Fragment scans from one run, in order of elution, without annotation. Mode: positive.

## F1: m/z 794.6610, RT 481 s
#m/z	Rel. Int.
337.2789	100
335.2574	77
615.4950	44
337.2611	41
597.4892	40
598.5029	38
261.2232	38
339.2877	32
427.3072	26
126.0969	26
317.2427	21
338.2718	17
792.5850	16
497.3143	13
145.1069	11
606.6146	10
317.2545	10
509.2695	9
652.4762	9
637.4421	9
738.5136	9
315.2205	9
147.1187	8
262.2240	8
598.4528	8
468.4535	8
163.0309	7
473.1681	7
183.1217	7
81.0704	7
243.2117	7
263.2411	7
95.0900	7
527.4067	7
447.3126	7
336.2619	7

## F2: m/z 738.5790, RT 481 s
#m/z	Rel. Int.
597.4869	100
598.4958	45
337.2793	23
599.5038	11
317.2473	8
306.2800	8
527.3841	8
95.0869	6
459.3106	6
621.4237	6
597.4120	5
127.0230	4
495.4348	4
121.1020	4
311.2914	4
318.2521	4
516.3744	4
307.2770	4
261.2207	4
580.4578	4
133.1036	3
597.7505	3
119.0888	3
335.2074	3
382.3124	3
600.5478	3
169.1075	3
173.1346	3
507.3115	3
236.1512	3
318.2931	3
565.1984	3
445.2938	3
335.2675	2
736.0627	2

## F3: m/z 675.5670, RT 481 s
#m/z	Rel. Int.
184.0742	100
337.2760	55
673.4990	40
311.2958	33
276.2149	25
185.0780	24
97.1022	23
335.2208	22
396.2774	22
523.4683	22
419.2380	21
579.4138	18
366.2299	17
336.2202	17
201.1012	16
517.3303	16
673.4736	15
263.2496	14
473.3172	14
637.3909	14
635.4315	13
174.1417	13
121.1083	13
318.2553	12
393.2506	11
603.3530	11
455.3834	10
297.2705	10
525.2774	10

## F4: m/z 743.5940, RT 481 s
#m/z	Rel. Int.
283.2638	100
351.2534	80
532.4069	65
489.2818	63
369.1295	47
701.4355	37
547.3425	31
579.3141	30
619.5314	30
427.1022	27
305.2678	26
517.3572	24
416.2462	22
496.3881	22
399.1391	21
321.2395	19
329.2413	19
593.2366	19
350.1535	18
535.5289	18
313.2668	17
672.4713	17
605.5091	16
639.3565	16
668.4467	16
712.5258	16
248.1258	16
181.0525	15
247.0627	15
707.4680	15

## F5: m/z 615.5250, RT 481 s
#m/z	Rel. Int.
597.4846	100
337.2733	79
339.2932	77
335.2222	53
335.2560	43
385.3428	40
317.2422	39
135.1163	37
317.2065	37
337.2478	34
261.2205	32
319.2217	30
333.2041	26
259.2072	26
523.4261	24
161.1320	24
598.4879	24
321.2346	24
121.1029	23
241.1951	23
503.3822	20
541.4623	18
372.3052	18
521.4031	18
163.1496	18
123.1650	16
95.0881	15
173.1357	15
109.1040	15
149.1317	14
260.2065	14
261.2360	13
159.1167	13
315.2316	13
243.2044	13
81.0719	13

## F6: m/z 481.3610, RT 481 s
#m/z	Rel. Int.
481.3630	100
466.3856	5
443.2252	1
443.4846	1
441.3365	1
157.1398	1

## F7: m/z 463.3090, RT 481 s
#m/z	Rel. Int.
421.3030	100
341.2022	74
422.3152	49
342.1972	41
424.3451	37
421.3240	36
343.1846	29
109.1000	15
343.1965	14
161.0026	13
158.9890	12
158.9975	12
86.0984	11
181.0620	10
171.0005	10
199.0284	9
425.3582	9
171.1365	8
172.9933	8
283.2553	8
311.2349	7
149.1388	7
339.2938	7
329.3180	7
373.3337	7
402.1585	7
181.0474	7
425.3266	6
445.3882	6

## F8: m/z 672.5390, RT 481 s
#m/z	Rel. Int.
184.0705	100
333.2002	84
375.2442	81
335.2192	76
302.1349	54
339.2910	36
319.2262	28
426.3564	27
317.2472	27
200.1547	26
457.3466	23
465.2981	20
301.2151	17
503.4330	17
317.2084	16
389.2358	16
632.4234	16
638.4457	16
523.2338	15
184.0881	15
60.0798	15
614.5137	15
375.1749	14
577.4238	13
283.2499	13
634.5004	13

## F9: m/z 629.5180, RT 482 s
#m/z	Rel. Int.
613.4785	100
335.2617	53
293.2105	39
351.2495	32
277.2161	31
612.4661	27
338.2630	24
353.2701	23
614.4843	22
233.2269	22
261.2231	21
601.6019	16
337.2630	14
279.2238	14
619.5544	14
107.0824	13
293.2335	12
521.4205	12
337.2799	12
336.2552	11
318.2085	9
135.1138	9
177.1325	9
241.1893	9
85.0668	8
259.2045	8
313.2707	8
507.3678	8
350.2046	8
481.3332	8
227.1256	7
274.1845	7
515.3993	7
147.1139	7
479.2444	7
365.2415	6

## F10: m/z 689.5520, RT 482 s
#m/z	Rel. Int.
649.3193	100
650.3263	20
687.5042	15
409.2939	13
651.3290	10
354.2714	7
109.1038	7
545.3376	7
494.3674	6
671.4829	6
575.3747	6
86.0959	5
632.5064	5
631.4758	5
411.3604	5
184.0770	5
650.2908	5
643.4563	5
647.3876	4
377.2617	4
217.1233	4
355.2725	4
309.1378	4
407.2383	4
589.4124	4
353.2744	3
351.2053	3
687.8544	3
137.0938	3
355.1531	3
395.2767	3
523.3195	3

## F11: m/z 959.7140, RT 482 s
#m/z	Rel. Int.
681.3381	100
337.2688	43
959.7277	41
681.3639	36
351.2921	27
617.5096	27
338.2761	25
600.5075	21
617.5336	19
683.3773	18
618.5015	17
337.2869	16
446.1920	15
335.2515	14
691.5018	14
912.6783	12
784.4686	12
282.2311	11
318.2206	10
618.5367	10
680.3383	10
288.1511	9
789.5438	9
797.5326	9
525.4532	8
227.1695	8
601.5118	8
339.2720	8
111.0798	8
943.6415	8
237.2187	7
340.3005	7
537.3751	7
593.4537	7
350.2939	7
755.5336	7

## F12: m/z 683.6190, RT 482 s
#m/z	Rel. Int.
401.3216	100
611.3936	100
429.0871	84
355.2829	73
430.0841	69
313.2781	62
208.0301	56
337.2635	53
353.2628	44
498.0912	43
409.2930	41
341.0115	38
245.2319	38
635.5319	36
245.2198	36
402.3166	34
268.9905	32
357.0668	29
167.1191	28
218.1958	27
506.3838	27
177.1608	26
91.0553	25
235.2428	25
375.2558	23
183.1154	21
221.1425	21
564.0753	21
127.1103	21
261.2234	21
342.0101	21
345.2085	20
111.1165	20
221.0811	20
235.0484	20
355.0713	20

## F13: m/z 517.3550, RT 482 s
#m/z	Rel. Int.
517.3477	100
438.1561	33
171.2114	13
479.4711	10
371.1229	7
458.3358	6
403.2078	6
404.2082	6
237.0676	6
364.1816	5
479.3771	5
249.1910	5
226.0369	5
227.1234	4
477.3420	4
457.3286	4
136.9911	4
170.9943	4
181.1015	4
393.3028	4
117.0499	4
503.5797	4
312.2890	3
388.1100	3
477.2705	3
480.3036	3
425.3394	3
479.3052	3
173.0794	3
335.2899	3
387.8696	3
501.3904	3
217.1139	3
335.2700	3
416.3449	3
503.2410	3

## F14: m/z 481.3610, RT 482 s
#m/z	Rel. Int.
481.3645	100
466.3890	6
313.2131	2
441.3430	2
467.3950	1
89.0629	1
400.1122	1
442.3256	1
133.0848	1
240.1534	1
440.3430	1
441.3075	1
144.0943	1
357.0834	1
269.2317	1
444.2050	1
303.2993	1
452.3507	1
201.1570	1
345.2042	1
383.2960	1
309.1076	1
308.3055	1
410.3547	1
183.1314	1
279.2115	1
316.2863	1
441.2076	1
443.2998	1
455.3461	1

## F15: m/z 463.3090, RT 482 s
#m/z	Rel. Int.
463.3087	100
350.2965	18
422.3150	15
448.3159	14
341.1932	14
342.1960	10
421.3014	7
199.0234	6
343.1838	5
239.1751	4
273.1057	4
405.1041	4
204.1828	3
419.1075	3
157.0276	3
344.1898	3
308.2964	3
385.1902	3
155.1001	3
445.3593	3
220.1393	2
461.3496	2
187.0262	2
263.0313	2
373.3139	2
405.3740	2
185.0236	2
425.4414	2
143.0037	2
185.0065	2
162.0553	2
302.2458	2
423.3591	2

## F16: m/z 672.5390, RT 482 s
#m/z	Rel. Int.
184.0738	100
86.0962	31
672.5378	28
335.2154	27
302.0620	23
137.0547	22
523.4459	20
634.4835	17
660.7266	16
319.2122	15
319.2236	15
557.4982	14
187.1514	13
551.0211	13
371.2469	12
145.0363	12
363.2459	11
501.1984	11
257.1494	10
93.0681	10
559.4051	10
375.2413	10
415.1960	9
628.4039	9
636.4445	9
183.9481	8
320.2390	8
328.1508	8
477.3790	8
557.2269	8

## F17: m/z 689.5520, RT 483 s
#m/z	Rel. Int.
687.5149	100
631.4806	80
686.4957	55
409.2512	50
674.4316	42
523.3962	41
353.2834	36
459.2650	35
672.5723	33
649.3446	32
421.2418	31
501.3331	31
317.1749	28
352.2941	28
549.3994	27
650.3715	27
349.2455	24
400.9742	24
649.3071	24
642.3196	24
671.4449	23
436.2444	22
111.0408	21
323.1443	21
339.2879	21
674.5642	21
207.0351	18
532.1248	18
353.2263	16
650.3358	16

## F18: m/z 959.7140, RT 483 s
#m/z	Rel. Int.
337.2773	100
959.7037	55
617.5039	45
338.2798	38
629.4583	22
599.5031	20
600.5023	19
618.5186	18
681.3414	17
340.2943	14
335.2585	13
730.4704	13
109.1055	11
416.0425	11
417.3070	11
441.3665	11
263.2373	10
597.4291	10
797.5078	10
411.2928	9
177.1610	9
497.4782	9
199.0569	8
339.2881	7
629.4808	7
613.4951	7
721.9031	7
927.7957	7
69.0757	7
133.0967	7
709.2690	7
93.0668	6
419.3568	6
519.3136	6
599.5717	6
765.8623	6

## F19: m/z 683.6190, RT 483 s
#m/z	Rel. Int.
245.2271	100
375.2416	85
341.0181	72
430.0973	56
355.2776	54
429.0904	49
123.1180	48
263.2358	44
353.2698	43
337.2711	40
643.3336	39
221.0843	38
356.2745	34
617.5215	33
683.6182	31
339.2725	31
281.0495	30
347.1812	29
431.0945	28
356.1988	28
133.1056	28
107.0895	26
355.2910	23
155.1021	21
265.2440	21
399.2394	21
649.5056	21
287.2064	20
491.3664	20
147.0717	20
665.5019	20
624.5960	19
623.4509	18
156.1485	18
650.5525	18
615.5070	17

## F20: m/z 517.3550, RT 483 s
#m/z	Rel. Int.
118.9851	100
409.3541	79
123.1205	66
335.2569	64
501.4983	64
151.1484	56
258.1282	51
400.9902	51
503.3159	51
286.1746	48
404.2157	48
501.7818	48
475.3078	46
280.2525	43
149.1306	41
396.1310	41
414.3343	41
97.0656	41
79.0518	41
481.4358	39
253.1391	38
418.2735	38
438.1456	36
476.2047	36
356.1474	33
439.1476	33
298.1434	31
105.0741	31
193.0488	30
339.1450	30
382.2015	30
499.3974	30
337.2755	28
421.3079	28

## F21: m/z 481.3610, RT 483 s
#m/z	Rel. Int.
481.3639	100
466.3889	2
416.1150	1
441.2768	1
109.1034	1
320.1490	1
398.1096	1
398.0868	1
105.0680	1
123.1186	1
467.3906	1

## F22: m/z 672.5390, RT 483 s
#m/z	Rel. Int.
184.0741	100
505.3596	23
335.2306	22
335.2095	18
437.1364	16
319.2295	16
203.0845	15
320.2882	15
516.3470	13
571.4006	13
336.2332	13
376.2547	12
149.1388	10
169.1101	10
401.2323	10
563.3914	10
392.2565	10
418.1619	10
446.3932	9
561.4060	9
322.2319	9
571.8281	9
656.4608	9
262.2226	8
655.4323	8
97.1059	8
381.0289	8
573.3129	8
642.4756	8

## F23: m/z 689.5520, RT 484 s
#m/z	Rel. Int.
687.5131	100
353.2648	73
631.4937	57
410.3084	50
393.4553	47
184.0754	44
649.3264	44
632.5084	32
629.6256	28
152.0728	28
354.2658	27
81.0648	26
355.2905	26
313.2818	26
243.2768	25
395.2849	24
193.1268	23
164.1050	22
338.1491	22
283.0432	19
397.3394	19
332.2282	18
107.0829	17
149.0916	17
359.0587	17
337.3094	17
395.1762	17
345.1039	16
409.2788	16
531.3550	16
150.1444	15
591.3815	15
601.4039	15

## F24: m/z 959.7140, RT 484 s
#m/z	Rel. Int.
337.2734	100
599.5062	36
339.2888	36
617.5066	34
618.5044	32
338.2900	23
617.5339	22
681.3423	21
600.5010	20
148.1202	19
808.4545	19
600.5223	17
778.4877	17
581.2493	15
332.2642	14
524.3299	14
173.1286	14
958.0869	13
625.3912	12
647.5012	12
618.5221	11
545.3537	11
373.3508	11
557.3232	10
125.1074	9
99.0904	9
498.2145	9
81.0670	8
415.1164	8
534.4736	8
668.9036	8
133.0984	8
279.0423	7
365.2687	7
395.3444	7
519.4201	7

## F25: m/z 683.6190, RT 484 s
#m/z	Rel. Int.
341.0199	100
342.0196	48
355.0705	46
429.0887	44
355.2845	43
635.5053	39
490.3551	33
353.2740	32
343.0112	30
667.5455	28
375.2551	27
400.9883	24
207.0335	22
615.5104	22
422.1594	21
645.4211	21
319.2238	18
221.0823	17
181.1224	16
175.1438	16
493.3543	16
107.0822	15
539.3002	15
245.2191	15
242.2917	15
179.1129	14
409.3078	14
406.2567	14
475.0334	13
403.2831	13
631.5081	13
125.0617	11
267.0022	11

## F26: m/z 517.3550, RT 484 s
#m/z	Rel. Int.
404.2432	100
473.3409	69
423.2399	53
500.3316	45
135.1146	42
93.0745	40
206.0830	38
393.1170	36
256.0490	35
293.2175	35
131.0889	31
149.1268	30
477.3332	30
321.1356	28
337.2668	28
74.1040	27
365.2200	26
429.3649	26
479.3440	26
251.0482	24
337.2796	22
485.3477	22
313.2673	21
437.3448	21
205.1236	20
316.1686	20
348.1368	20
351.2563	20

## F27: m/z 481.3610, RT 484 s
#m/z	Rel. Int.
481.3651	100
466.4136	2
466.3649	1
466.3910	1
310.3275	1
398.1135	1
302.2448	1
221.1577	1
247.0855	1
283.1813	1

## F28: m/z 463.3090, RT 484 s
#m/z	Rel. Int.
235.1708	100
181.0491	93
379.2979	93
171.1390	82
371.2831	80
445.3589	77
341.1952	64
351.3062	64
425.2259	64
406.3545	62
348.2767	58
411.2387	58
97.1005	58
246.9867	56
312.2422	56
150.0591	53
299.2265	53
311.2324	53
367.2551	51
239.1502	49
136.1205	47
165.1682	46
419.3546	44
431.2972	44
444.3998	44
251.1568	42
447.3413	42
151.1394	42

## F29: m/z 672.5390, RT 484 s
#m/z	Rel. Int.
184.0747	100
319.2170	55
335.2233	50
418.0316	47
151.1158	43
376.2566	36
670.3840	31
447.2573	24
335.2078	23
333.1972	23
409.2767	21
145.0370	20
322.3148	19
634.3658	19
336.2154	18
177.1163	17
373.2249	17
410.4154	17
501.3586	16
587.4650	15
339.2344	13
385.1573	13
283.2589	13
179.0652	13
214.1318	12
333.2119	12
375.2564	12
524.3496	12
657.2487	12
337.2334	11
510.4223	11

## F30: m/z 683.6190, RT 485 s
#m/z	Rel. Int.
341.0224	100
99.1151	81
207.0382	57
479.3668	49
296.2361	47
355.0689	45
617.4977	39
635.5130	38
343.0148	29
369.3065	25
83.0881	20
636.5253	20
401.3075	19
629.3042	19
91.0564	18
263.1909	18
296.3448	18
282.0442	17
431.0964	17
293.2260	16
407.2968	16
253.2502	15
353.2650	15
370.2922	15
409.2963	15
175.1523	14
277.2489	14
305.1273	14
73.0459	13
74.0455	13
192.9664	13
149.1312	13
637.5367	12
585.4252	11
654.4633	11
242.1973	11

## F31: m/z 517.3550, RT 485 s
#m/z	Rel. Int.
161.1276	100
456.1728	65
365.3065	63
398.1104	51
151.0045	46
281.0577	40
414.1368	40
473.3683	40
270.2399	37
309.0867	35
275.1874	33
404.2145	32
478.3056	32
221.0832	31
445.3469	27
315.2856	26
326.2391	26
461.2761	25
486.3676	25
145.0982	25
173.0897	24
465.3712	24
480.3529	24
121.1074	23
159.1165	23
338.2825	23
441.2227	23
477.3972	23
258.1116	22
145.0258	21
477.3217	21
502.4125	21
374.3159	20
393.0979	18
425.3859	18
233.0751	17

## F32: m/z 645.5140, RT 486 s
#m/z	Rel. Int.
177.0527	100
145.0302	74
337.2736	69
277.2159	28
335.2600	28
613.4764	27
355.2912	26
117.0318	25
615.4838	23
145.0192	23
175.1434	19
531.4207	17
133.0975	15
295.2136	12
607.3902	12
630.4900	12
285.1709	11
564.4056	11
146.0315	11
149.0592	11
614.4656	11
177.1187	10
201.1641	10
503.3862	10
616.4935	10
117.0390	10
451.3627	9
320.2722	9
261.2203	9
163.1496	9
74.0978	9
241.2032	9
173.1391	8
149.1304	8
85.1045	8
555.3486	8

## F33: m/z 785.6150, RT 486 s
#m/z	Rel. Int.
659.5206	100
311.2937	53
660.5242	39
661.5166	18
312.2920	11
753.4785	5
785.6195	5
321.2413	5
312.3064	5
447.2554	3
514.3625	3
650.9370	3
597.4624	2
753.5085	2
662.5140	2
377.2552	2
126.1355	2
640.2870	2
155.0832	1
507.2988	1
313.2998	1
726.5464	1
769.6226	1

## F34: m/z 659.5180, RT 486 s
#m/z	Rel. Int.
379.3288	100
397.3363	61
379.3508	61
432.1924	60
347.1837	59
133.0845	45
149.0211	43
657.4984	39
535.3117	37
397.3520	37
469.3676	33
469.3912	28
631.4791	28
115.0867	28
263.1239	27
483.3676	27
619.3233	27
623.4446	26
405.2193	25
151.0831	24
388.2084	24
270.0512	23
347.3240	23
95.0898	23
163.0336	22
245.2389	22
261.2340	22
643.6049	22
179.1518	21
213.1116	21
615.4971	21
360.2125	20
383.1665	19
442.2357	19
177.1192	18
379.2561	18

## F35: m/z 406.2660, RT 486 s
#m/z	Rel. Int.
225.1609	100
106.0667	96
295.2435	80
171.1084	73
241.1947	70
212.1529	59
187.1453	56
321.2633	56
269.2140	52
267.2935	52
285.1920	51
297.2566	44
149.1352	42
230.2046	41
364.1449	40
107.0863	37
269.2272	36
108.0757	34
183.1229	31
271.2461	30
366.3403	30
366.3656	30
175.1466	29
266.1996	29
183.1137	29
126.0312	26
127.0431	26
199.1492	26
213.1640	26
191.1812	25
133.0820	24
350.1883	24
227.1845	23
296.2420	23
367.2173	23
387.3909	23

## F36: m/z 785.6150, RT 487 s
#m/z	Rel. Int.
659.5204	100
660.5190	51
311.2936	44
661.5148	9
312.2933	6
321.2434	4
691.5118	3
661.5508	3
662.5224	2
133.0854	2
534.3293	2
447.2379	2
630.5301	1
754.5175	1
133.0932	1

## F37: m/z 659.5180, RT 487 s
#m/z	Rel. Int.
163.0410	100
379.3306	91
177.0592	66
454.3726	58
380.3356	55
484.3794	53
223.2046	51
161.0866	45
109.1029	45
229.1616	44
397.3394	43
406.2183	41
193.0951	39
125.0606	37
405.2244	34
367.2058	33
311.2062	31
498.4030	31
71.0474	30
275.2076	30
321.2429	30
323.2171	30
397.3627	29
512.3369	29
377.2214	28
625.6627	27
364.1033	26
495.2462	26
375.2505	24
385.2323	24
265.0304	23
358.2824	23
490.3343	23
627.4272	23
115.0834	22
562.3955	22

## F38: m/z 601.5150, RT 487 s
#m/z	Rel. Int.
563.3633	100
321.2386	23
320.2573	17
261.2278	9
564.3524	9
262.2232	8
311.2247	8
527.4838	7
585.6301	6
263.2205	6
293.2419	6
302.2410	6
559.4146	5
344.2443	5
91.0580	5
133.0993	5
527.4152	5

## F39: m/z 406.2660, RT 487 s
#m/z	Rel. Int.
82.0717	100
257.2044	99
131.0736	94
201.1644	94
284.2421	87
170.1076	80
321.2564	78
157.0999	77
227.1860	77
145.0988	75
326.2621	62
172.1217	61
241.1949	59
366.3188	57
133.1034	55
349.2847	55
95.0830	52
297.2745	52
308.2541	48
199.1532	46
268.2024	45
269.2267	45
310.2567	45
187.1478	43
284.1783	43
109.0946	43
159.1177	42
267.2191	41
283.2460	41
244.2059	39
131.0911	38
239.1785	38
155.0628	35
225.1619	35
242.2028	35
149.1341	33

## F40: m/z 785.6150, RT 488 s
#m/z	Rel. Int.
659.5215	100
660.5249	39
311.2941	21
661.5303	8
312.3017	5
753.4894	3
755.5043	3
227.1219	2
659.7380	2
659.4535	2
659.9667	1
313.2561	1
589.5488	1
322.2529	1
559.3137	1

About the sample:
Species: Lecanicillium psalliotae
Acquired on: Xevo TQ MS
Strain: H35
Medium: brown rice
Data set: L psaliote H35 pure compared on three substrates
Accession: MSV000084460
